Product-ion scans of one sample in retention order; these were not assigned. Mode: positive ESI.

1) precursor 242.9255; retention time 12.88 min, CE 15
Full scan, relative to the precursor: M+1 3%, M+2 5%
strong at m/z 110.072 117.058 121.076 146.073 146.084 160.107 161.082 171.105 174.126 175.116 175.125 198.079 201.151 227.087.

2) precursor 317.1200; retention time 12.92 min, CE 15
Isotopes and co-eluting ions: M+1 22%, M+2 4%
strong at m/z 107.995 140.904 191.052 236.753 249.909 257.828 257.933 276.869 279.710 295.100 296.765 311.669 313.695 317.121.

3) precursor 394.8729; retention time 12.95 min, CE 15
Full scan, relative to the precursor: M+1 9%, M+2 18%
strong at m/z 114.897 122.925 123.079 176.040 191.033 216.835 221.116 226.057 240.895 265.133 349.232.

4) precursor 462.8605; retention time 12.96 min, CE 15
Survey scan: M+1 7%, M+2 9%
medium at m/z 290.129.
strong at m/z 106.950 122.924 193.985 242.936 262.964 321.025 344.024 345.031 419.092.

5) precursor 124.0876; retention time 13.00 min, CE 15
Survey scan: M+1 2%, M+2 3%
strong at m/z 100.105 106.855 106.866 107.023 107.924 111.120 119.911 119.933 122.046 124.089.

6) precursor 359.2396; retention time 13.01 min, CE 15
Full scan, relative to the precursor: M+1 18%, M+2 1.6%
weak at m/z 101.079 112.109 149.992 153.135 158.964 216.211 237.224 262.920 281.160 328.134 331.154 334.733.
medium at m/z 122.117.
strong at m/z 359.241.

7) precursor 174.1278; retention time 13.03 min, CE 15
medium at m/z 148.089.
strong at m/z 110.061 120.085 144.080 148.075 158.070 158.082 158.099 161.107.

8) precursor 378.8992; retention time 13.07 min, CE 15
strong at m/z 151.959 165.111 169.081 171.060 204.083 207.212 278.922 316.734 321.237 352.253 364.050 367.845.

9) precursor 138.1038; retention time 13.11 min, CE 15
strong at m/z 123.644.

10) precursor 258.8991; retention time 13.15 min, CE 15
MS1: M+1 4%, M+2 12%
strong at m/z 109.075 119.074 131.077 135.089 135.098 136.086 149.119 162.109 200.117 202.138 230.075 241.151 243.195 244.089.

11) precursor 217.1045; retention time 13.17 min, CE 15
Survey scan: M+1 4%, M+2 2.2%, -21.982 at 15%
strong at m/z 106.075 115.057 128.066 131.085 139.082 142.065 149.123 161.093 168.079 177.049 177.118 190.130 201.066 203.130.

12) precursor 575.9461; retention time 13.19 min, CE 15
strong at m/z 131.022 153.193 276.928 277.115 309.381 441.035 453.543 457.737 484.527 541.554 551.991 555.950 556.469 556.948.

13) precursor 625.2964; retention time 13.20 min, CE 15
strong at m/z 358.272 419.225 421.978 424.259 426.060 441.251 515.281 549.104 559.985 578.623 586.656 601.660 605.292 606.220.

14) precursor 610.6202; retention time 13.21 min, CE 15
strong at m/z 149.044 200.863 246.998 265.019 268.998 281.054 402.266 470.088 546.696 580.999 581.681 585.640 590.960 610.617.

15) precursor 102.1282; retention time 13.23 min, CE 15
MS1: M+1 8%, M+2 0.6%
strong at m/z 102.128.

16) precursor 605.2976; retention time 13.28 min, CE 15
strong at m/z 327.811 344.893 389.097 427.885 473.769 527.937 544.720 555.942 580.669 581.009 585.301 585.625 586.302 605.293.

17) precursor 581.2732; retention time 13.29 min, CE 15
medium at m/z 226.949 234.933 305.717 494.770 551.311 551.665 576.128 581.281.
strong at m/z 106.949 106.952 174.939 242.924 551.652 566.296.

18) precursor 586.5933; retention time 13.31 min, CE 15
medium at m/z 122.927 155.067 183.104 192.908 232.895 275.076 314.124 402.226 490.278 550.586 561.958.
strong at m/z 508.248 516.179 556.639.

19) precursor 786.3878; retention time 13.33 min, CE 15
weak at m/z 174.937 242.922 242.929 299.036 331.268 372.062 378.897 397.782 470.832 495.311 566.826 649.290 736.917.
strong at m/z 786.387.

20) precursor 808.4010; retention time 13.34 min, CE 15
weak at m/z 106.949 114.892 248.870 623.367 740.499 759.430 766.384 773.357 773.842 773.858.
medium at m/z 122.924 242.926 758.933.
strong at m/z 808.396.

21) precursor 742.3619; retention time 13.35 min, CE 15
medium at m/z 114.891 114.895 122.925 244.919 260.897 699.351 701.387 703.448 705.423 705.921 708.325 708.720 709.380.
strong at m/z 742.357.

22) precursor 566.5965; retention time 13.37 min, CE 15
weak at m/z 147.084.
medium at m/z 226.189 295.067 381.171 432.253 486.559 529.288 536.635 537.308 541.979.
strong at m/z 158.961 158.966 226.950 536.974.

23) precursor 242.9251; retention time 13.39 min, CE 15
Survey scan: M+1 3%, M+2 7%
medium at m/z 107.061 118.049 124.084 125.154 135.076 156.145 160.087 161.926 189.112 203.007 210.071 224.799.
strong at m/z 124.088 148.089.

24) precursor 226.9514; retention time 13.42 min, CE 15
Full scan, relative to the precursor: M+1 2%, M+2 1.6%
medium at m/z 103.959 104.928 124.089 125.909 140.916 147.992 149.084 160.120 170.071 172.087 176.118.
strong at m/z 100.957 101.966 109.992.

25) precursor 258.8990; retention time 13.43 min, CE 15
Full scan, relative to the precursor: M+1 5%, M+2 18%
medium at m/z 101.918 114.995 117.043 136.931 160.885.
strong at m/z 114.902 118.921 134.972 143.913 148.886 154.982 158.890 167.869 176.899.

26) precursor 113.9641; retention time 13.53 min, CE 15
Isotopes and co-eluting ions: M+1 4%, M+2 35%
weak at m/z 109.606 111.422.
strong at m/z 111.888.

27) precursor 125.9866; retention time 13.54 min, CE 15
weak at m/z 101.938.
strong at m/z 101.896.

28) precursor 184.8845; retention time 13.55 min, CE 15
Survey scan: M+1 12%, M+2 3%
strong at m/z 100.956 102.955 111.092 131.929 160.114.

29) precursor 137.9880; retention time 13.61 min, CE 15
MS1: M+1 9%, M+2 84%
strong at m/z 100.957 119.989 121.160 127.089.

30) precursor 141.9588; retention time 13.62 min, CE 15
strong at m/z 103.627 103.957.

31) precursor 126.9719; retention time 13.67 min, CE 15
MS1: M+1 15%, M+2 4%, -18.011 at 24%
medium at m/z 102.953.
strong at m/z 100.913 113.964 121.021.

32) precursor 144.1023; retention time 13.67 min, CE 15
medium at m/z 141.735.
strong at m/z 104.144 115.629 144.100.

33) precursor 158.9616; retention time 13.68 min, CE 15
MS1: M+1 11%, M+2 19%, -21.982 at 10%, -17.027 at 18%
strong at m/z 115.057.

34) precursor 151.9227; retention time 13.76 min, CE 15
strong at m/z 113.965.

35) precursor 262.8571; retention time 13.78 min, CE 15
medium at m/z 132.902 134.912 149.928 150.917 151.915 152.875 155.906 159.979 198.125 198.959 215.963.
strong at m/z 133.913 149.905 151.924.

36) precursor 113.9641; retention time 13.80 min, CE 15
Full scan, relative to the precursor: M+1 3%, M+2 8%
strong at m/z 102.036 103.145 109.918.

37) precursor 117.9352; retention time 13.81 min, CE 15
strong at m/z 118.086.

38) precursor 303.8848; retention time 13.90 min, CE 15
medium at m/z 129.872 131.950 144.868 173.864 200.862 205.882 207.874 209.872 213.872 227.889 243.901 253.883.
strong at m/z 128.872 172.863.

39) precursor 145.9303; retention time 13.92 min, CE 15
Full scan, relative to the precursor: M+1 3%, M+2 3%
strong at m/z 118.076 124.467 133.089.

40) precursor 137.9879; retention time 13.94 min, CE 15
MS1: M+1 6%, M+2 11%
strong at m/z 101.930 108.024 118.144 127.930 135.963.

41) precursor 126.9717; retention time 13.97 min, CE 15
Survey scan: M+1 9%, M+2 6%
strong at m/z 115.704.

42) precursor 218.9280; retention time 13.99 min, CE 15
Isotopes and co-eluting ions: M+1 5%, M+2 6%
medium at m/z 107.895 130.924 135.177 140.958 160.884 160.944 162.872 185.983.
strong at m/z 111.871 118.918 133.912 136.923 151.923 184.910.

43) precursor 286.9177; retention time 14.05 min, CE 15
strong at m/z 111.893 128.872 167.917 171.861 175.868 194.902 198.927 209.870 209.875 210.873 227.884 228.877 229.874 234.801.

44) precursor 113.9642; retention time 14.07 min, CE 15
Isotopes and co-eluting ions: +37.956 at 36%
strong at m/z 105.276 107.935.

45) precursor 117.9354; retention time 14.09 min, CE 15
strong at m/z 118.086.

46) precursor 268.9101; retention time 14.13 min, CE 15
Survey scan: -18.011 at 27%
strong at m/z 132.907 140.015 148.920 153.927 155.013 162.980 174.848 177.135 188.038 188.898 196.072 212.874 248.744 250.959.

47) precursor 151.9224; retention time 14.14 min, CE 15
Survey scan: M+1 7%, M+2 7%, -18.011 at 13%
strong at m/z 113.964.

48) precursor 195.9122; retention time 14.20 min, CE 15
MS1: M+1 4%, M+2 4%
strong at m/z 105.031 112.959 113.965 116.928 117.933 118.920 119.891 119.997 125.001 130.929 138.963 149.896 166.995 178.896.

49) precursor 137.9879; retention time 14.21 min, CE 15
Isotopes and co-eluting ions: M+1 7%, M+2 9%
strong at m/z 107.613 113.666.

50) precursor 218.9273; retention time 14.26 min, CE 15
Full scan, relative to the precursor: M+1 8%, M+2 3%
medium at m/z 120.954 177.896.
strong at m/z 122.956 123.940 136.931 151.918 171.938 182.911 187.142 190.991 198.239 204.080 209.867 210.026.

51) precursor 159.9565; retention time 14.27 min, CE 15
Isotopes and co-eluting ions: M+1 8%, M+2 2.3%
strong at m/z 100.621 112.955 118.707.

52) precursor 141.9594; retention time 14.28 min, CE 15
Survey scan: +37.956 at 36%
strong at m/z 123.962.

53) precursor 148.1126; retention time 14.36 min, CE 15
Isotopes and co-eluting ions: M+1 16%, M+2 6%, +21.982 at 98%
strong at m/z 118.059.

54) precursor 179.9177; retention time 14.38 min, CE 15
strong at m/z 100.932 109.009 124.052 136.021 149.907 155.171.

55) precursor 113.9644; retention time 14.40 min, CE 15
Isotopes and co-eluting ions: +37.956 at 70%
strong at m/z 112.136.

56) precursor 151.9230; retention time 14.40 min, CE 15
medium at m/z 102.544 111.965.
strong at m/z 106.654 113.964 145.901.

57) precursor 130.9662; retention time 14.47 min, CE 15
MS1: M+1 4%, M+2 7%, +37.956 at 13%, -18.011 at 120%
strong at m/z 117.972 121.848.

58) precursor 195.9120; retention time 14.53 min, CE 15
medium at m/z 110.060 120.916 122.166 127.905 156.820 181.016 192.099.
strong at m/z 118.917 120.954 144.017 165.069 169.188 177.194 189.150.

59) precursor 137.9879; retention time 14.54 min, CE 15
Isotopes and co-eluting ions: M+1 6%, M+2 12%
strong at m/z 112.321 113.640.

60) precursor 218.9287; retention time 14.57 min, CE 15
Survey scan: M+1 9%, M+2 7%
medium at m/z 132.903 150.909 159.079.
strong at m/z 109.081 114.942 114.960 128.062 132.091 148.918 176.896 191.084.

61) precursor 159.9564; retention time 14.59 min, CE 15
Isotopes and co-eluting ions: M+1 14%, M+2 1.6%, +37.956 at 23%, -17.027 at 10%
strong at m/z 103.007 107.019 116.086 135.155.

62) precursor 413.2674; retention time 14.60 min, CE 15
strong at m/z 139.887 173.997 192.878 237.081 248.827 260.764 288.857 294.792 295.745 302.194 329.845 337.876 342.854 360.808.

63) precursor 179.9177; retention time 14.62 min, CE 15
strong at m/z 126.048 127.051 148.039 163.033.

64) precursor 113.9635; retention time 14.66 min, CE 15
strong at m/z 100.531 101.150 106.573.

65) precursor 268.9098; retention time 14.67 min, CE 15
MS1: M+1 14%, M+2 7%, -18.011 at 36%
strong at m/z 123.947 129.105 136.871 148.926 149.909 168.867 181.052 185.927 189.925 192.915 210.885 212.875 212.882 262.075.

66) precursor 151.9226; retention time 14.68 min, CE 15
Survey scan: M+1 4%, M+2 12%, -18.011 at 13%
strong at m/z 137.007.

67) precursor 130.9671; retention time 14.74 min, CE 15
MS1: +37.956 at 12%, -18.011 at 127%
strong at m/z 120.868.

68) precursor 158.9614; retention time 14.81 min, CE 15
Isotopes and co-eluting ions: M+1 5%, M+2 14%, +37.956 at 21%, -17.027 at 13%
strong at m/z 158.098.

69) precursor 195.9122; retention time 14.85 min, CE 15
medium at m/z 114.086 119.858 122.942 128.900 137.964 148.173 157.978 161.189 164.067 170.867.
strong at m/z 147.107 160.076 185.075.

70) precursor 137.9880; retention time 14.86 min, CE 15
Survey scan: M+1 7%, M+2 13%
strong at m/z 100.955 123.634.

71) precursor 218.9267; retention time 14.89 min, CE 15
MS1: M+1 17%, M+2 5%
strong at m/z 114.949 118.919 134.914 136.932 143.072 157.860 162.902 191.898.

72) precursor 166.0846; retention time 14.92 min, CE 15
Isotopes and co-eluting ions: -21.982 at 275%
strong at m/z 113.947 122.097 137.163 150.022 152.988 155.074.

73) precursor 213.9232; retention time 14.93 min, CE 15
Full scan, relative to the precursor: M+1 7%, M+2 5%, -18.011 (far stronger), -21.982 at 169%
strong at m/z 128.988 133.914 134.890 134.897 139.928 147.931 158.915 193.994 195.916.

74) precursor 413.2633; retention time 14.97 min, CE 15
medium at m/z 166.087 266.794 282.805 284.808 339.833.
strong at m/z 247.816 247.837 249.832 266.860 293.828 312.785 323.825 353.259 413.267.

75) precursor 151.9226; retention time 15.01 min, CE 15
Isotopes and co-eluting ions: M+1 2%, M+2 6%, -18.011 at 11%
strong at m/z 113.962 113.967 150.049.

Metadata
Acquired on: Waters SYNAPT G2-S
